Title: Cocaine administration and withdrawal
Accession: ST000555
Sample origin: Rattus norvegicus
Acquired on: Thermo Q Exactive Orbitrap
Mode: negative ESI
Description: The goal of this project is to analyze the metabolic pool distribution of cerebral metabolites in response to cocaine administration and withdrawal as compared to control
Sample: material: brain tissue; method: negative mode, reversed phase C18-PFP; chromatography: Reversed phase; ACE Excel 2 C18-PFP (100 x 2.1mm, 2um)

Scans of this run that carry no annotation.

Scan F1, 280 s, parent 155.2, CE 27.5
70.9 1
97.0 1
111.1 2
112.1 1
113.0 1
114.1 1
126.1 1
127.1 4
128.1 1
136.1 1
137.1 2
141.1 1
146.1 2
146.9 1
155.3 100

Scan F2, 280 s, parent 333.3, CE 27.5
203.1 3
205.1 8
217.1 4
231.1 3
259.1 4
283.2 5
285.1 53
286.2 11
287.2 100
288.2 18
315.3 4

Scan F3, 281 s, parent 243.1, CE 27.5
125.0 100
169.0 23

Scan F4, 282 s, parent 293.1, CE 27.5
193.1 58
221.1 37
236.1 100
249.1 50
250.2 3
264.0 2

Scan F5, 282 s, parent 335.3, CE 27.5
271.2 5
273.2 100
274.3 21
288.3 3
291.3 18
292.3 3
295.0 20
299.2 6
317.2 69
318.2 15

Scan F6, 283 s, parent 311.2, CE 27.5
249.2 100
250.3 18
267.1 2
293.2 53
294.3 10

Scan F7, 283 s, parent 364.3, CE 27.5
246.1 100
247.2 10
264.3 5
290.2 11
319.0 11
320.2 94
321.3 14

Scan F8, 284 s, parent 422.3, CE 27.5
123.9 37
150.8 5
203.1 13
229.0 3
232.1 25
233.1 2
256.1 43
257.2 7
314.3 3
316.1 100
317.1 16
377.1 3
378.2 5
392.1 2
403.0 4
405.2 5
406.2 4
407.3 4

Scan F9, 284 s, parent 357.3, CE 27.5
295.1 6
297.3 5
313.1 21
314.2 100
315.3 11
339.2 17
340.2 4

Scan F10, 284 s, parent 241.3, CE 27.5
99.0 5
123.1 4
141.1 52
142.2 3
167.1 2
177.4 3
181.2 2
195.3 7
196.7 9
208.7 3
222.2 7
223.1 100
224.1 13
225.1 10
241.2 2

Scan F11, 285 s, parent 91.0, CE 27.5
59.0 5
71.0 7
88.9 3
91.0 100

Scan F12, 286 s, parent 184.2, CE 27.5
57.0 3
69.1 6
88.9 63
97.0 11
101.1 10
102.9 4
110.0 6
110.9 3
113.1 12
115.0 2
121.1 8
124.1 5
125.0 11
138.9 100
140.0 22
141.1 36
150.5 5
152.1 10
152.9 8
153.9 4
157.2 2
163.0 2
165.2 25
166.2 3
166.9 13

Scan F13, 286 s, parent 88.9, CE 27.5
88.3 6
88.9 100

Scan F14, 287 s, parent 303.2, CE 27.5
231.2 100
259.1 13

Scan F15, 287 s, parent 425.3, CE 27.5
362.9 10
381.1 100
382.2 24
407.2 3
408.2 2

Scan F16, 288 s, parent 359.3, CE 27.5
189.2 3
191.1 2
203.2 6
217.1 6
271.3 6
281.2 7
297.2 100
298.2 20
315.2 67
316.2 17
323.2 4
341.1 42
342.2 9

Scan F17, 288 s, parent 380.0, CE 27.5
348.0 100

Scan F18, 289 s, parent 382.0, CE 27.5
348.1 3
349.2 41
350.0 100

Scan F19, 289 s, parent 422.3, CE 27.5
123.9 23
150.8 3
203.1 6
232.1 15
233.0 3
256.1 23
257.2 4
316.1 100
317.1 18
406.2 3

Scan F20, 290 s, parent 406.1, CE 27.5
225.3 4
288.2 36
289.1 3
306.3 4
332.2 26
361.0 3
362.2 100
363.3 7
387.2 3

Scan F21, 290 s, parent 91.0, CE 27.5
59.0 5
70.9 5
88.9 3
90.9 100

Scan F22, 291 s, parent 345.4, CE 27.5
271.3 5
279.8 4
280.5 46
281.5 100
282.5 58
283.4 6
301.3 3
313.2 4
324.4 11
325.5 35
326.5 21
327.4 4

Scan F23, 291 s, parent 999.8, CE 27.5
980.4 24
982.4 4
985.4 100

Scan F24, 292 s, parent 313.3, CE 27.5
251.2 100
252.2 8
295.2 36
296.2 4

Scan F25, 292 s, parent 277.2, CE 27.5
205.2 44
206.1 6
221.1 5
233.1 100
234.1 13

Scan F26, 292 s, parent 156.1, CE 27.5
58.1 3
73.1 1
84.9 1
95.8 2
96.8 2
98.9 2
111.0 12
112.1 5
113.1 10
116.0 2
121.1 1
123.9 5
125.0 4
126.1 2
127.1 25
128.1 2
129.0 3
130.0 5
137.0 19
137.9 6
139.1 11
140.7 3
142.1 1
147.4 5
156.1 100

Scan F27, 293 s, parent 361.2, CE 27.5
299.2 100
300.2 16
317.2 22
318.1 4
325.3 3
343.2 40
344.2 8

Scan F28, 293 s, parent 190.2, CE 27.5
189.4 10
190.2 100

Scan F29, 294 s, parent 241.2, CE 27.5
82.9 3
85.1 2
111.0 8
129.0 100
184.1 3
195.1 6
197.1 5
221.1 4
223.1 77
224.2 2

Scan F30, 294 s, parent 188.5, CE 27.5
111.1 1
144.9 1
163.2 1
169.1 2
169.9 1
188.5 100

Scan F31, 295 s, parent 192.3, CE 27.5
191.2 100
192.3 20

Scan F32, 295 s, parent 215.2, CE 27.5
169.1 30
170.2 5
171.2 3
179.2 6
195.1 4
197.1 100
198.2 9

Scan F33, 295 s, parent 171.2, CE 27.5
127.1 1
153.1 1
171.1 100

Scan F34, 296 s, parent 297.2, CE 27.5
97.1 3
133.1 2
151.0 100
179.1 4
195.1 3
223.1 2
225.1 43
241.0 3
253.2 3
269.1 3

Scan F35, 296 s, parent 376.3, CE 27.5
176.2 5
181.0 5
199.1 4
219.1 3
234.0 9
257.2 4
258.1 4
284.3 3
295.3 3
297.3 4
298.3 4
299.2 3
301.2 22
302.2 7
305.3 5
311.0 4
314.2 17
331.2 15
332.2 15
333.0 5
343.2 40
344.2 13
345.2 7
357.3 17
358.2 100
359.4 24
360.3 13
361.2 9

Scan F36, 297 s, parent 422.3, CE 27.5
124.0 49
125.0 2
150.9 6
202.9 21
215.9 3
229.1 4
232.0 28
256.1 27
257.1 6
314.3 4
316.1 100
317.1 17
390.1 5
392.1 5
404.3 3
405.1 2
406.2 5
407.2 4

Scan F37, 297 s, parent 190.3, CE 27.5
145.0 1
147.1 1
147.9 1
160.9 1
162.9 1
166.1 1
171.0 2
172.2 1
173.1 2
177.1 1
190.2 100

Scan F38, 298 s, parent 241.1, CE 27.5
110.9 5
113.0 28
121.1 3
125.2 2
127.0 100
128.8 12
143.1 4
155.1 2
169.3 3
176.9 7
181.2 3
184.3 42
185.2 9
195.1 8
196.1 10
197.1 16
198.4 2
208.1 2
209.0 3
209.8 2
223.0 41
224.1 11
225.1 9
241.4 3

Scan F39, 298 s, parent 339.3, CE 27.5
183.0 2
221.2 2
237.2 2
265.1 17
277.2 100
278.3 22
295.3 4
320.5 4
321.2 38
322.3 8

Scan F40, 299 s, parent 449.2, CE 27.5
243.0 18
285.2 4
355.3 6
385.2 100
386.3 17
404.2 4
405.2 3
419.1 2
430.4 2
431.2 7
432.2 2

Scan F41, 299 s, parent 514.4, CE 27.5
335.4 1
351.4 1
353.2 7
354.3 2
369.3 2
370.4 1
371.3 3
372.4 1
387.4 1
388.3 1
389.1 1
394.2 1
412.4 2
413.4 1
414.3 1
415.4 1
430.3 2
432.5 1
451.4 1
469.2 1
470.3 1
471.2 1
481.4 1
495.2 1
496.4 6
497.4 2
512.3 1
514.3 100

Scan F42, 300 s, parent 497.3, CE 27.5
171.9 27
172.9 12
341.2 3
417.2 100
418.4 29
478.8 3
479.5 4

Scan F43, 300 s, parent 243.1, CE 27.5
96.9 6
99.0 7
127.0 15
158.2 2
197.2 100
198.2 11
207.1 15
223.1 17
224.2 14
225.1 20
243.1 7

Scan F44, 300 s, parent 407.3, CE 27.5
251.1 7
289.3 11
290.3 3
325.2 8
327.3 13
328.4 3
333.3 2
341.3 3
343.3 77
344.6 27
345.3 100
346.2 23
353.2 18
354.2 4
362.7 3
363.4 2
371.3 12
372.3 3
389.3 7

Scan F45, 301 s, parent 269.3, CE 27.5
169.0 48
170.1 3
171.2 6
197.1 12
223.2 5
251.2 100
252.2 12

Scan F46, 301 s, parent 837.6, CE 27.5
343.2 3
345.3 3
407.3 100
408.3 18
409.3 11
410.4 4
411.3 34
412.4 5
429.2 50
430.3 8

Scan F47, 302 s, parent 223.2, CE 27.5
96.0 12
98.1 3
124.0 10
141.1 100
195.1 5
205.2 7
223.1 3

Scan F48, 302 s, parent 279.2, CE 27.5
233.1 93
234.1 9
235.1 5
261.1 100
262.2 10

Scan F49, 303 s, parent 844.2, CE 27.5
697.4 40
723.4 83
724.5 19
753.5 6
767.5 11
768.6 3
781.1 4
782.5 100
792.4 4
799.3 2
800.2 2
824.4 7
825.5 4

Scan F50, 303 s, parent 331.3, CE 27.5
313.3 100
314.3 23
331.3 5

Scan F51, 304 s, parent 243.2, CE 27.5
84.9 3
141.0 14
197.1 100
198.1 12
199.2 3
207.2 9
223.1 7
225.2 14
